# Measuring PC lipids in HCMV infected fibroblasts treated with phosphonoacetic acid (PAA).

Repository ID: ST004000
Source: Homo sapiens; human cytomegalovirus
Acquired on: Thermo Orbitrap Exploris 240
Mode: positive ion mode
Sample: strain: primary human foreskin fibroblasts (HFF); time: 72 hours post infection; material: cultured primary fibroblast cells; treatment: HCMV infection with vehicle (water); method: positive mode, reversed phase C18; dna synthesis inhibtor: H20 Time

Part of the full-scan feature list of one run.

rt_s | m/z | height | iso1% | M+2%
718 | 879.7409 | 5.1e5 | 66 | 25
718 | 982.8785 | 4.2e5 | 62 | -
718 | 940.8324 | 3.6e5 | 68 | -
718 | 968.8632 | 2.9e5 | 71 | -
718 | 954.8481 | 2.4e5 | 63 | -
718 | 895.7151 | 2.4e5 | 62 | -
718 | 948.8019 | 2.4e5 | 62 | -
718 | 1061.8504 | 2.0e5 | 73 | -
718 | 482.4050 | 1.6e5 | - | -
718 | 654.3136 | 1.5e5 | - | -
718 | 633.5582 | 1.5e5 | - | -
718 | 1321.1637 | 1.4e5 | 87 | -
718 | 590.4777 | 1.2e5 | - | -
718 | 649.5915 | 1.2e5 | - | -
718 | 1032.8959 | 1.0e5 | - | -
718 | 518.3835 | 1.0e5 | - | -
718 | 467.4933 | 9.1e4 | - | -
719 | 920.8596 | 4.8e5 | 72 | 18
719 | 640.2976 | 1.6e5 | - | -
719 | 841.7258 | 1.4e5 | - | -
719 | 707.4908 | 1.2e5 | - | -
719 | 575.1753 | 9.5e4 | - | -
719 | 760.8210 | 7.2e4 | - | -
720 | 533.4392 | 1.0e5 | - | -
720 | 453.4780 | 8.0e4 | - | -
720 | 221.1172 | 7.5e4 | - | -
720 | 640.6621 | 7.2e4 | - | -
721 | 1008.8947 | 3.6e5 | 60 | -
722 | 924.8012 | 7.9e5 | 79 | -
722 | 966.8480 | 2.7e5 | 80 | -
722 | 994.8795 | 2.4e5 | 62 | -
722 | 980.8640 | 1.5e5 | 91 | -
722 | 1646.4473 | 1.4e5 | 102 | -
722 | 549.2406 | 1.4e5 | - | -
722 | 821.1910 | 8.8e4 | - | -
722 | 467.3824 | 8.0e4 | - | -
723 | 800.7275 | 5.9e5 | 63 | 15
723 | 654.6183 | 3.9e5 | 51 | -
723 | 696.6656 | 3.7e5 | 56 | -
723 | 738.7117 | 3.1e5 | 55 | -
723 | 786.7121 | 2.9e5 | - | -
723 | 929.7567 | 1.6e5 | - | -
723 | 578.4412 | 1.4e5 | - | -
723 | 217.1072 | 1.1e5 | - | -
723 | 725.6989 | 1.1e5 | - | -
723 | 489.3126 | 9.0e4 | - | -
723 | 582.8616 | 7.3e4 | - | -
723 | 788.6159 | 7.1e4 | - | -
724 | 758.6809 | 6.9e5 | 50 | 17
724 | 659.5737 | 4.1e5 | 60 | -
724 | 721.5896 | 3.7e5 | - | -
724 | 787.7155 | 2.8e5 | - | -
724 | 773.6996 | 2.4e5 | - | -
724 | 906.7603 | 1.2e5 | - | -
724 | 574.4462 | 7.8e4 | - | -
724 | 685.4350 | 7.4e4 | - | -
725 | 984.8946 | 5.6e5 | - | -
725 | 942.8484 | 4.6e5 | 74 | -
725 | 947.8830 | 3.7e5 | 40 | -
725 | 784.6965 | 3.5e5 | 60 | -
725 | 826.7434 | 2.2e5 | 68 | -
725 | 798.7114 | 2.0e5 | - | -
725 | 812.7277 | 1.2e5 | - | -
725 | 431.2376 | 1.0e5 | - | -
725 | 660.6139 | 9.3e4 | - | -
725 | 213.2044 | 8.9e4 | - | -
725 | 438.3788 | 7.2e4 | - | -
725 | 468.0050 | 7.0e4 | - | -
725 | 424.8968 | 7.0e4 | - | -
726 | 742.6494 | 7.5e5 | 58 | -
726 | 867.7417 | 1.7e5 | 79 | -
726 | 753.5674 | 1.2e5 | - | -
726 | 453.3668 | 1.0e5 | - | -
726 | 311.2344 | 9.7e4 | - | -
726 | 593.5973 | 9.3e4 | - | -
726 | 488.8721 | 8.4e4 | - | -
726 | 496.4194 | 8.2e4 | - | -
726 | 903.8091 | 7.5e4 | - | -
726 | 258.2700 | 7.1e4 | - | -
727 | 956.8637 | 3.1e5 | 86 | -
727 | 921.7304 | 1.1e5 | - | -
727 | 835.2395 | 9.8e4 | - | -
727 | 230.2115 | 9.2e4 | - | -
728 | 829.7255 | 5.4e5 | 55 | -
728 | 845.6995 | 2.0e5 | 66 | -
728 | 562.4018 | 1.2e5 | - | -
729 | 973.8981 | 1.9e5 | - | -
729 | 526.4312 | 1.2e5 | - | -
730 | 912.8011 | 1.1e5 | - | -
731 | 776.7278 | 8.4e5 | 61 | -
731 | 762.7114 | 5.1e5 | 49 | -
731 | 713.5632 | 1.7e5 | - | -
731 | 893.7565 | 1.2e5 | - | -
731 | 277.1797 | 1.1e5 | - | -
732 | 748.6967 | 5.5e5 | 62 | -
732 | 697.5888 | 5.1e5 | 53 | -
732 | 201.2043 | 1.0e5 | - | -
733 | 871.7147 | 7.8e5 | 56 | 25
733 | 888.8014 | 5.5e5 | 77 | -
733 | 680.6337 | 4.8e5 | - | -
733 | 681.6371 | 3.6e5 | - | -
733 | 1322.1729 | 3.1e5 | - | -
733 | 1481.3294 | 3.0e5 | - | -
733 | 1246.0180 | 2.0e5 | - | -
734 | 760.6966 | 6.7e5 | 60 | -
734 | 1037.8503 | 5.9e5 | 68 | -
734 | 663.5476 | 4.8e5 | 49 | -
734 | 1288.1341 | 3.3e5 | 117 | 66
734 | 774.7118 | 2.6e5 | - | -
734 | 968.8635 | 2.0e5 | - | -
734 | 653.6751 | 1.7e5 | - | -
734 | 282.2216 | 1.6e5 | - | -
735 | 723.6045 | 5.4e5 | 64 | -
735 | 802.7435 | 4.8e5 | 60 | -
735 | 280.1623 | 4.2e5 | - | -
735 | 713.6963 | 3.7e5 | - | -
735 | 788.7279 | 2.3e5 | - | -
736 | 226.2165 | 2.5e5 | - | -
737 | 1276.1907 | 3.7e5 | - | -
737 | 1533.3568 | 3.2e5 | - | -
737 | 651.6072 | 7.7e5 | 50 | -
737 | 466.3799 | 5.6e5 | - | -
737 | 339.3451 | 3.6e5 | - | -
737 | 394.2934 | 3.5e5 | - | -
737 | 371.3670 | 2.7e5 | - | -
737 | 566.5695 | 2.6e5 | - | -
737 | 905.7567 | 2.5e5 | - | -
737 | 215.1794 | 2.4e5 | - | -
737 | 313.2889 | 2.1e5 | - | -
738 | 243.2108 | 7.5e5 | - | -
738 | 798.5876 | 7.4e5 | 71 | -
738 | 287.2733 | 5.4e5 | - | -
738 | 985.8983 | 4.8e5 | - | -
738 | 809.5638 | 4.3e5 | - | -
738 | 970.8782 | 4.0e5 | - | -
738 | 273.2577 | 3.6e5 | - | -
738 | 233.2264 | 3.3e5 | - | -
738 | 950.8179 | 2.9e5 | 85 | -
738 | 931.7720 | 2.6e5 | - | -
738 | 285.2574 | 2.2e5 | - | -
738 | 686.2012 | 2.1e5 | - | -
738 | 362.9262 | 2.0e5 | - | -
738 | 338.2842 | 1.7e5 | - | -
739 | 257.2263 | 6.6e5 | - | -
739 | 652.6711 | 5.0e5 | - | -
739 | 682.6492 | 5.0e5 | - | -
739 | 261.1484 | 4.3e5 | - | -
739 | 259.2419 | 4.3e5 | - | -
739 | 219.1744 | 3.6e5 | - | -
739 | 472.4358 | 3.2e5 | - | -
739 | 698.2557 | 3.1e5 | - | -
739 | 436.3251 | 2.9e5 | - | -
739 | 297.2189 | 2.6e5 | - | -
739 | 576.4174 | 2.6e5 | - | -
739 | 458.4205 | 2.1e5 | - | -
739 | 760.5853 | 1.9e5 | - | -
740 | 838.7853 | 7.6e5 | 46 | -
740 | 1010.9109 | 6.4e5 | 65 | -
740 | 706.6497 | 4.3e5 | - | -
740 | 667.6904 | 3.5e5 | - | -
740 | 367.3764 | 2.3e5 | - | -
740 | 202.1801 | 2.0e5 | - | -
740 | 544.4357 | 1.9e5 | - | -
741 | 968.8637 | 4.0e5 | 77 | -
741 | 923.7457 | 3.6e5 | 78 | -
741 | 1308.2378 | 3.6e5 | - | -
741 | 914.8161 | 2.6e5 | - | -
742 | 996.8951 | 4.1e5 | - | -
742 | 489.3127 | 1.0e5 | - | -
743 | 800.7274 | 2.5e5 | - | -
743 | 982.8796 | 2.4e5 | 75 | -
743 | 624.8467 | 1.5e5 | - | -
744 | 661.5895 | 2.2e5 | - | -
744 | 814.7430 | 1.6e5 | - | -
744 | 950.9004 | 1.3e5 | - | -
744 | 1037.9309 | 1.1e5 | - | -
744 | 312.3261 | 1.0e5 | - | -
744 | 533.4388 | 7.3e4 | - | -
745 | 786.7119 | 4.3e5 | 62 | -
745 | 828.7588 | 2.2e5 | - | -
745 | 869.7569 | 1.6e5 | 72 | -
745 | 994.8788 | 1.3e5 | - | -
745 | 324.2468 | 8.8e4 | - | -
746 | 952.8326 | 3.7e5 | 84 | -
746 | 715.5790 | 3.1e5 | 61 | -
746 | 1089.8838 | 2.7e5 | 53 | -
746 | 722.6632 | 1.9e5 | - | -
746 | 383.3675 | 1.7e5 | - | -
746 | 578.4411 | 1.3e5 | - | -
746 | 482.4048 | 1.2e5 | - | -
746 | 468.0049 | 1.1e5 | - | -
746 | 251.1642 | 9.5e4 | - | -
746 | 444.4046 | 9.0e4 | - | -
747 | 590.4772 | 1.1e5 | - | -
747 | 596.6084 | 8.2e4 | - | -
748 | 906.2586 | 1.1e5 | - | -
748 | 778.5533 | 9.9e4 | - | -
748 | 438.3785 | 7.1e4 | - | -
749 | 520.3997 | 1.5e5 | - | -
749 | 835.7936 | 8.3e4 | - | -
750 | 975.9137 | 3.1e5 | 40 | -
750 | 998.9100 | 2.5e5 | 82 | -
750 | 1796.4836 | 1.2e5 | 74 | -
750 | 940.8319 | 1.2e5 | - | -
750 | 699.2560 | 1.2e5 | - | -
750 | 660.6143 | 9.4e4 | - | -
751 | 812.7277 | 1.8e5 | 66 | -
751 | 675.6040 | 1.4e5 | - | -
751 | 895.7727 | 1.4e5 | - | -
751 | 854.7750 | 1.3e5 | - | -
751 | 876.8361 | 9.3e4 | - | -
752 | 770.6809 | 5.5e5 | 57 | 19
752 | 766.7415 | 3.0e5 | 62 | -
752 | 834.7906 | 1.6e5 | - | -
752 | 547.4187 | 9.1e4 | - | -
752 | 612.1821 | 7.8e4 | - | -
753 | 682.6496 | 4.5e5 | 53 | -
753 | 857.7563 | 3.7e5 | 63 | -
753 | 687.6050 | 3.4e5 | 56 | -
753 | 971.8829 | 2.6e5 | - | -
753 | 726.7041 | 7.1e4 | - | -
754 | 1012.9261 | 3.7e5 | 76 | -
754 | 873.7307 | 2.1e5 | - | -
754 | 790.5591 | 8.5e4 | - | -
754 | 512.4150 | 8.2e4 | - | -
755 | 762.7123 | 7.4e5 | 59 | -
755 | 804.7593 | 6.1e5 | 64 | -
755 | 790.7437 | 3.5e5 | 52 | -
755 | 916.8323 | 3.2e5 | 60 | -
755 | 725.6206 | 3.1e5 | - | -
755 | 933.7880 | 1.7e5 | 47 | -
755 | 610.6244 | 8.7e4 | - | -
755 | 761.5884 | 8.4e4 | - | -
756 | 776.7278 | 3.7e5 | 63 | -
756 | 726.6237 | 2.7e5 | - | -
756 | 236.1726 | 8.0e4 | - | -
757 | 226.2166 | 1.6e5 | - | -
757 | 531.4620 | 1.1e5 | - | -
757 | 562.4469 | 9.2e4 | - | -
758 | 899.7460 | 4.6e5 | 53 | 24
758 | 1275.0528 | 1.2e5 | - | -
758 | 274.2740 | 1.2e5 | - | -
758 | 226.1995 | 1.0e5 | - | -
758 | 258.2702 | 7.9e4 | - | -
758 | 592.4569 | 7.8e4 | - | -
759 | 482.0204 | 8.5e4 | - | -
759 | 582.8622 | 8.3e4 | - | -
760 | 708.6646 | 1.2e5 | - | -
760 | 709.6662 | 9.7e4 | - | -
761 | 1010.9109 | 1.2e5 | - | -
762 | 788.7277 | 3.6e5 | 55 | -
762 | 816.7581 | 1.8e5 | - | -
762 | 216.1958 | 1.7e5 | - | -
762 | 802.7432 | 1.7e5 | - | -
762 | 591.4363 | 8.1e4 | - | -
762 | 954.8478 | 4.6e5 | 70 | -
762 | 925.7614 | 4.0e5 | 70 | -
762 | 1306.2387 | 3.7e5 | - | -
762 | 751.6365 | 2.4e5 | - | -
762 | 1038.9421 | 2.1e5 | 67 | -
762 | 996.8947 | 1.9e5 | 76 | -
762 | 444.4044 | 1.3e5 | - | -
762 | 489.3130 | 1.1e5 | - | -
762 | 453.3668 | 1.1e5 | - | -
762 | 550.4098 | 1.1e5 | - | -
762 | 217.1070 | 7.8e4 | - | -
762 | 468.3888 | 7.4e4 | - | -
762 | 691.4052 | 7.0e4 | - | -
762 | 712.4867 | 6.6e4 | - | -
763 | 670.6495 | 8.4e5 | 47 | -
763 | 726.7124 | 7.2e5 | 67 | -
763 | 740.7231 | 6.4e5 | 40 | -
763 | 691.5792 | 3.7e5 | 38 | -
763 | 810.7910 | 2.6e5 | - | -
763 | 811.7945 | 2.3e5 | - | -
763 | 1065.8828 | 2.2e5 | 104 | -
763 | 830.7751 | 2.1e5 | 55 | -
763 | 625.6433 | 2.0e5 | - | -
763 | 289.2097 | 1.7e5 | - | -
763 | 894.8840 | 1.3e5 | - | -
763 | 719.4357 | 9.6e4 | - | -
763 | 753.5679 | 9.4e4 | - | -
763 | 872.6507 | 9.0e4 | - | -
763 | 318.2444 | 8.8e4 | - | -
763 | 738.5492 | 8.5e4 | - | -
763 | 545.4391 | 7.9e4 | - | -
763 | 959.8039 | 7.9e4 | - | -
763 | 668.6932 | 7.8e4 | - | -
764 | 694.7184 | 1.8e5 | 51 | -
764 | 880.8670 | 1.8e5 | - | -
764 | 431.2377 | 1.3e5 | - | -
764 | 852.8379 | 1.3e5 | 65 | -
764 | 488.8724 | 1.1e5 | - | -
764 | 1024.9262 | 1.1e5 | - | -
764 | 624.2359 | 1.0e5 | - | -
764 | 705.4205 | 8.5e4 | - | -
764 | 244.2271 | 7.1e4 | - | -
765 | 1349.2814 | 5.9e5 | 108 | 60
765 | 1000.9257 | 4.1e5 | 74 | -
765 | 1354.2354 | 3.7e5 | 110 | 62
765 | 866.8176 | 3.1e5 | 59 | -
765 | 987.9138 | 2.4e5 | - | -
765 | 1047.9830 | 2.0e5 | 53 | -
765 | 386.3784 | 1.8e5 | - | -
765 | 660.6140 | 1.2e5 | - | -
765 | 312.3261 | 1.2e5 | - | -
765 | 230.2115 | 1.0e5 | - | -
765 | 687.2013 | 9.3e4 | - | -
766 | 1375.2967 | 8.1e5 | 113 | 56
766 | 1014.9417 | 6.1e5 | 72 | 28
766 | 717.5945 | 4.2e5 | 65 | -
766 | 1091.8978 | 3.6e5 | 104 | 36
766 | 566.8883 | 2.0e5 | - | -
766 | 653.6745 | 1.8e5 | - | -
766 | 724.6780 | 1.5e5 | - | -
766 | 206.1904 | 1.2e5 | - | -
767 | 972.8950 | 5.9e5 | 67 | -
767 | 1380.2524 | 4.2e5 | 109 | 57
767 | 935.8031 | 1.9e5 | 68 | -
767 | 710.6795 | 1.1e5 | - | -
767 | 680.7026 | 9.1e4 | - | -
767 | 612.1820 | 7.5e4 | - | -
767 | 485.4676 | 6.5e4 | - | -
768 | 836.8064 | 6.8e5 | 47 | -
768 | 920.9005 | 2.9e5 | 72 | -
768 | 878.8539 | 2.4e5 | 59 | -
768 | 906.8838 | 2.1e5 | 78 | -
768 | 892.8685 | 1.9e5 | - | -
768 | 942.8487 | 1.7e5 | - | -
768 | 734.6811 | 1.6e5 | - | -
768 | 977.9262 | 1.5e5 | - | -
768 | 841.7618 | 1.4e5 | - | -
768 | 980.8643 | 1.1e5 | - | -
768 | 556.2551 | 7.8e4 | - | -
769 | 892.8328 | 4.0e5 | 53 | -
769 | 842.7738 | 2.1e5 | 54 | -
769 | 564.4255 | 8.8e4 | - | -
770 | 814.7436 | 3.6e5 | 70 | -
770 | 856.7904 | 3.5e5 | 66 | -
770 | 828.7590 | 2.4e5 | - | -
770 | 777.6521 | 1.9e5 | - | -
770 | 799.7076 | 1.4e5 | - | -
770 | 871.6476 | 1.2e5 | - | -
771 | 211.1936 | 7.5e4 | - | -
772 | 862.8218 | 4.0e5 | 55 | -
772 | 279.0933 | 2.5e5 | - | -
772 | 904.8691 | 1.9e5 | 63 | -
772 | 946.9156 | 1.7e5 | 77 | -
772 | 236.1725 | 1.0e5 | - | -
773 | 727.6362 | 2.9e5 | 61 | -
773 | 932.8998 | 1.1e5 | 90 | -
773 | 918.8840 | 1.0e5 | - | -
773 | 394.3466 | 9.3e4 | - | -
773 | 517.4466 | 8.1e4 | - | -
773 | 562.4463 | 7.9e4 | - | -
773 | 556.4421 | 6.8e4 | - | -
774 | 764.7277 | 6.0e5 | 56 | -
774 | 806.7741 | 4.4e5 | 53 | -
774 | 918.8484 | 3.2e5 | 66 | -
774 | 778.7433 | 2.5e5 | 67 | -
774 | 792.7592 | 2.0e5 | 79 | -
774 | 1003.9444 | 1.2e5 | - | -
774 | 743.6109 | 7.6e4 | - | -
774 | 544.1375 | 7.5e4 | - | -
774 | 574.4463 | 7.4e4 | - | -
775 | 624.8463 | 7.6e4 | - | -
776 | 497.3817 | 8.4e4 | - | -
776 | 468.0048 | 7.0e4 | - | -
776 | 310.9127 | 6.7e4 | - | -
777 | 819.5170 | 4.5e5 | 50 | 19
777 | 805.5499 | 1.6e5 | - | -
777 | 443.2194 | 1.5e5 | - | -
777 | 1040.9581 | 1.5e5 | - | -
777 | 468.3888 | 8.7e4 | - | -
777 | 498.2434 | 7.0e4 | - | -
778 | 922.8794 | 7.0e5 | 68 | 22
778 | 936.8952 | 5.3e5 | 52 | 17
778 | 950.9078 | 5.3e5 | 64 | 28
778 | 885.7879 | 2.0e5 | 66 | -
778 | 798.7121 | 1.4e5 | - | -
778 | 944.8633 | 1.1e5 | 92 | -
778 | 1026.9425 | 1.1e5 | - | -
778 | 311.2944 | 7.3e4 | - | -
778 | 1028.9547 | 6.7e4 | - | -
779 | 956.8642 | 3.0e5 | 71 | -
779 | 999.9143 | 1.4e5 | - | -
780 | 752.7278 | 9.8e4 | - | -
781 | 710.6805 | 1.9e5 | 51 | -
781 | 1041.9607 | 1.4e5 | - | -
781 | 983.8813 | 1.1e5 | - | -
781 | 715.6365 | 9.4e4 | - | -
781 | 453.4779 | 8.9e4 | - | -
781 | 610.6246 | 8.5e4 | - | -
781 | 753.7319 | 8.4e4 | - | -
782 | 962.9109 | 8.0e5 | 54 | -
782 | 790.7437 | 7.7e5 | 46 | -
782 | 832.7902 | 5.1e5 | 76 | 29
782 | 911.8031 | 2.7e5 | - | -
782 | 912.8070 | 2.6e5 | - | -
782 | 927.7771 | 1.5e5 | - | -
